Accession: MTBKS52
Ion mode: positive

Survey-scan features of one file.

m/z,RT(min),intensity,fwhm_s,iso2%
286.181,2.49,2.9e1,3,-
102.097,2.49,1.9e1,6,-
116.071,2.49,2.4e1,4,-
111.022,2.50,1.5e1,8,-
149.062,2.54,4.7e1,2,-
103.053,2.55,2.7e1,4,-
434.169,2.55,2.6e1,6,-
137.062,2.58,2.3e1,3,-
344.087,2.59,2.7e1,3,-
130.970,2.59,2.3e1,5,-
113.967,2.60,5.4e1,38,-
368.106,2.60,4.8e1,3,-
128.955,2.60,2.6e1,6,-
215.143,2.60,1.4e1,8,-
102.020,2.61,1.0e1,4,-
158.966,2.62,4.7e1,9,-
111.022,2.62,1.6e1,11,-
100.510,2.62,1.3e1,4,-
384.015,2.63,2.2e1,3,-
370.005,2.64,5.7e1,4,-
169.053,2.64,2.8e1,4,-
157.138,2.64,2.2e1,4,-
120.085,2.65,1.8e1,3,-
137.025,2.65,1.5e1,3,-
123.048,2.67,1.9e1,3,-
166.091,2.67,1.8e1,4,-
171.069,2.67,1.2e1,3,-
449.233,2.68,1.7e1,3,-
441.153,2.69,2.4e1,4,-
202.114,2.70,3.7e1,2,-
102.093,2.70,2.1e1,11,-
404.154,2.71,4.6e1,8,-
116.070,2.71,1.3e1,3,-
290.174,2.73,2.5e1,2,-
155.006,2.73,2.4e1,5,-
279.140,2.74,5.4e1,4,-
201.126,2.74,2.6e1,3,-
360.223,2.75,2.2e1,4,-
158.079,2.75,1.3e1,6,-
100.510,2.75,1.2e1,6,-
246.149,2.76,5.3e1,2,-
158.086,2.77,1.6e1,3,-
243.142,2.77,3.0e1,3,-
274.183,2.77,2.8e1,4,-
254.094,2.77,1.4e1,5,-
220.051,2.77,1.1e1,3,-
159.036,2.78,2.8e1,4,-
128.955,2.80,2.3e1,7,-
186.956,2.80,1.6e1,4,-
449.222,2.80,1.3e1,3,-
120.080,2.80,1.1e1,2,-
158.966,2.81,5.0e1,8,-
259.048,2.84,3.1e1,3,-
132.105,2.85,3.6e1,3,-
415.222,2.85,1.0e1,5,-
186.959,2.86,1.5e1,3,-
141.964,2.87,5.8e1,4,-
816.420,2.88,1.2e1,4,-
401.217,2.89,1.7e1,3,-
111.023,2.89,1.6e1,7,-
213.165,2.90,1.4e1,4,-
201.013,2.90,9.1e0,5,-
247.137,2.91,3.0e1,3,-
335.118,2.92,3.2e1,4,-
319.143,2.93,6.1e1,2,-
470.147,2.93,1.1e1,4,-
235.074,2.96,1.8e1,4,-
130.969,2.99,3.0e1,15,-
155.003,2.99,2.2e1,5,-
375.187,3.00,1.7e1,4,-
158.964,3.04,5.4e1,13,-
298.103,3.04,5.2e1,3,-
116.072,3.04,1.0e1,4,-
111.024,3.04,1.4e1,4,-
102.092,3.05,2.4e1,3,-
111.020,3.05,2.2e1,18,-
102.012,3.06,1.0e1,6,-
145.952,3.06,1.0e1,4,-
128.953,3.07,3.1e1,3,-
186.958,3.08,1.9e1,4,-
402.241,3.09,1.4e1,4,-
185.990,3.09,1.1e1,6,-
236.150,3.10,2.4e1,3,-
114.974,3.10,1.1e1,7,-
757.186,3.11,4.8e1,4,-
265.158,3.12,4.3e1,2,-
201.008,3.13,1.1e1,11,-
128.956,3.14,2.9e1,18,-
886.220,3.14,2.1e1,5,-
155.004,3.16,2.1e1,8,-
111.024,3.16,1.5e1,4,-
182.986,3.16,1.1e1,5,-
185.984,3.17,1.2e1,4,-
223.114,3.18,4.1e1,2,-
146.063,3.19,4.6e1,2,-
263.148,3.19,4.6e1,3,-
209.099,3.20,1.8e1,2,-
190.088,3.20,1.7e1,5,-
113.063,3.22,1.9e1,3,-
407.144,3.22,1.4e1,2,-
